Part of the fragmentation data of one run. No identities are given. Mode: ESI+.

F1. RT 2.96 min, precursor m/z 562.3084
strong (>30%): 187.145 215.139
medium (5-30%): 132.103 188.148 189.087 217.085 219.134 330.169 344.181 348.173

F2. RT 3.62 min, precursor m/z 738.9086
strong (>30%): 183.150 211.145 226.118 244.166 584.309 738.911
medium (5-30%): 212.149 310.214 584.805 699.342

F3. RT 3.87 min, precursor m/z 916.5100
strong (>30%): 345.177
medium (5-30%): 198.121 226.119 328.150 346.183 436.258 697.364 780.418
weak (<5%): 115.088 555.313

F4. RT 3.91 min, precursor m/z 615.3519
strong (>30%): 263.139
medium (5-30%): 70.064 197.129 229.101 242.188 264.141 310.212 328.170 441.253 569.347

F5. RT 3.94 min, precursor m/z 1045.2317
strong (>30%): 243.110 298.176 372.152 426.237 485.238 572.331 782.910 784.942 785.445 862.477

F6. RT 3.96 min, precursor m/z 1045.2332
strong (>30%): 243.108 280.166 372.153 426.233 485.236 572.330 598.318 701.383 784.944 862.478

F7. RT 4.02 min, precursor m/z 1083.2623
strong (>30%): 426.235 485.236 572.330 572.831 598.318 701.377 784.942 785.445 839.448 862.482

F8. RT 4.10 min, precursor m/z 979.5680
strong (>30%): 215.139 369.196
medium (5-30%): 141.100 226.118 300.171 354.179 387.203 453.244 468.260 956.066

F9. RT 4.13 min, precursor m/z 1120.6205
strong (>30%): 199.180 227.175 426.235 572.330 598.320 711.400 784.940 785.444 862.479 1120.624

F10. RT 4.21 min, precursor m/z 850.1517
strong (>30%): 226.120 323.173 438.234 439.241
medium (5-30%): 183.147 341.189 355.231 440.247 511.290 624.374

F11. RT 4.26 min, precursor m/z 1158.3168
strong (>30%): 199.181 227.176 572.327 784.944 785.445 862.479 952.535 1143.652 1144.649 1158.316

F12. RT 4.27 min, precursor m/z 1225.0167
strong (>30%): 200.103 313.188 409.247 426.272 1225.014
medium (5-30%): 539.356 784.941 785.445 862.477 1143.650

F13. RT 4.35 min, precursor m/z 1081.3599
strong (>30%): 298.176 390.232 425.749 426.241 482.292 538.829 572.330 572.828 784.941 862.475

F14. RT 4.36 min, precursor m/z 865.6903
strong (>30%): 390.232 425.750 426.243 455.273 482.291 482.790 651.396
medium (5-30%): 390.733 538.831 850.496

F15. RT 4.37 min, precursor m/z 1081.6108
strong (>30%): 169.135 390.231 425.750 426.246 455.274 482.292 538.835 572.329 572.830 862.479

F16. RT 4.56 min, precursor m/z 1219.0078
strong (>30%): 381.250 409.246 426.237 522.329 784.942 785.443 862.476 1143.649
medium (5-30%): 410.248 1144.657

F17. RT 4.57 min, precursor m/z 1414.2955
strong (>30%): 183.149 211.145 213.160 310.214 354.178 423.296 453.245 552.313 1414.296
medium (5-30%): 185.165

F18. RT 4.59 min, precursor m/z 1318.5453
strong (>30%): 354.178 369.192 453.247 468.262 572.330 784.943 862.477 956.069 1143.654 1144.658

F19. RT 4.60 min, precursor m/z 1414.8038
strong (>30%): 183.150 185.164 211.145 213.161 310.214 354.178 423.296 453.247 552.313
medium (5-30%): 395.299

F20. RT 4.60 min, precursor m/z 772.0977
strong (>30%): 229.156
medium (5-30%): 110.070 120.080 226.120 227.119 230.158 235.109 251.153 339.205 488.215

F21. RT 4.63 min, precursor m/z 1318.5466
strong (>30%): 300.171 354.179 369.192 387.204 468.261 572.330 784.942 956.068 1143.650 1144.654

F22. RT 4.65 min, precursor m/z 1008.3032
strong (>30%): 226.120 345.176
medium (5-30%): 198.125 211.144 227.121 230.114 346.182 436.256 437.256 713.362

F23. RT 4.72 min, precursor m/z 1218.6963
strong (>30%): 185.129 298.212 354.179 426.236 572.330 572.831 784.945 862.476 1143.653 1144.655

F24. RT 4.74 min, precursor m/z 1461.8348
strong (>30%): 185.129 226.157 298.213 323.172 395.267 620.372 784.455 784.951 1402.783 1403.191

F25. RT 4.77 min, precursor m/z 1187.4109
strong (>30%): 215.139 226.119 438.233
medium (5-30%): 136.075 216.139 323.172 378.201 379.207 439.238 511.295

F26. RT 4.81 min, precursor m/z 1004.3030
strong (>30%): 226.119 345.177 436.257
medium (5-30%): 183.151 211.145 230.115 346.184 408.261 437.260 780.424

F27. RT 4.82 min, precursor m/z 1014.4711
strong (>30%): 101.072 183.148 211.146 226.119 323.172 354.177 355.235 436.255 453.247 624.371

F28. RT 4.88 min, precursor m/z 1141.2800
strong (>30%): 183.149 226.119 323.173 327.166 436.256 511.287 624.373 1051.593
medium (5-30%): 572.332 1052.590

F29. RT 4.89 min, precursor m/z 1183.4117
strong (>30%): 438.236
medium (5-30%): 226.117 323.172 341.183 436.257 439.239 440.246 511.287 598.302 624.371

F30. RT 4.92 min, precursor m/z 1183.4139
strong (>30%): 438.236
medium (5-30%): 211.145 226.118 323.171 327.164 439.235 511.283 551.320 624.382 946.535

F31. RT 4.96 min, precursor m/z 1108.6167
strong (>30%): 226.117 345.178
medium (5-30%): 183.149 198.124 211.145 346.179 408.264 436.253 555.314 780.425

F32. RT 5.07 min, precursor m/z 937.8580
strong (>30%): 187.108
medium (5-30%): 120.080 183.148 211.145 226.119 227.174 340.160 410.241 566.322 596.342

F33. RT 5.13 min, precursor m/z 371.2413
strong (>30%): 371.240
medium (5-30%): 288.486 329.200

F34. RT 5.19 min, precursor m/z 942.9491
strong (>30%): 101.070 183.149 211.143 226.119 323.173 354.177 624.372
medium (5-30%): 235.110 436.257 511.287

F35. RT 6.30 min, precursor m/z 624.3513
strong (>30%): 622.028
medium (5-30%): 540.007
weak (<5%): 393.971 475.994 477.990 558.017

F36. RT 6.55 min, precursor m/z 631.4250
strong (>30%): 335.190 353.201
medium (5-30%): 317.180 318.183 336.195 354.203
weak (<5%): 333.199 351.164 355.208 595.398

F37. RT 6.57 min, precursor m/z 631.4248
strong (>30%): 335.190 353.202
medium (5-30%): 317.180 333.204 334.207 336.196 337.194 354.205
weak (<5%): 318.192 355.210

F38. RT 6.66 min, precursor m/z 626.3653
strong (>30%): 623.031
medium (5-30%): 172.096 339.290 541.010 572.338 622.030 624.033
weak (<5%): 154.088 234.055 573.335

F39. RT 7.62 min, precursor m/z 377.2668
strong (>30%): 377.266
medium (5-30%): 131.001 149.013 167.022 319.199 337.208 338.209
weak (<5%): 109.102 263.235 355.219

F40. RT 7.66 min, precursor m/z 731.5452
strong (>30%): 146.981 184.074 377.266
medium (5-30%): 378.269 523.474 545.455 669.447 670.449 728.519 729.526

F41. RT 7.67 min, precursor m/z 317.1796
strong (>30%): 317.180
medium (5-30%): 227.095
weak (<5%): 81.071 95.087 115.979

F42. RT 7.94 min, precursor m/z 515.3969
strong (>30%): 223.049 231.143 331.216 350.259 350.761 387.242
medium (5-30%): 112.029 149.012 313.205 351.261

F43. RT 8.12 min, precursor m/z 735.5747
strong (>30%): 184.074 379.282
medium (5-30%): 185.075 380.287
weak (<5%): 140.067 380.241 617.512 732.559

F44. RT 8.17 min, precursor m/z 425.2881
strong (>30%): 425.288
medium (5-30%): 365.106

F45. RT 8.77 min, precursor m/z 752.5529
strong (>30%): 184.074 361.276
medium (5-30%): 146.984 269.229 307.301 362.278 389.304 392.292 611.540 694.519

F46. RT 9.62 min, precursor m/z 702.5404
strong (>30%): 184.074 337.274 338.278 339.292
medium (5-30%): 279.269 280.271 313.275 340.292 364.263 559.509

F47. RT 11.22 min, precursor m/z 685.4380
strong (>30%): 685.437

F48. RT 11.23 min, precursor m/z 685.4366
strong (>30%): 685.439

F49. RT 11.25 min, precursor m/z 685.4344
strong (>30%): 685.436
weak (<5%): 685.333

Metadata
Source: Homo sapiens
MS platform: maXis
Preparation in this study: Milk extracted with ethanol; C18 reversed-phase UPLC on a Bruker maXis Impact, positive mode LC-MS/MS.
Study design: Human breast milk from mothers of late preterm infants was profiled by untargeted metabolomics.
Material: breast milk
Extract: ethanol
Clinical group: healthy
Method: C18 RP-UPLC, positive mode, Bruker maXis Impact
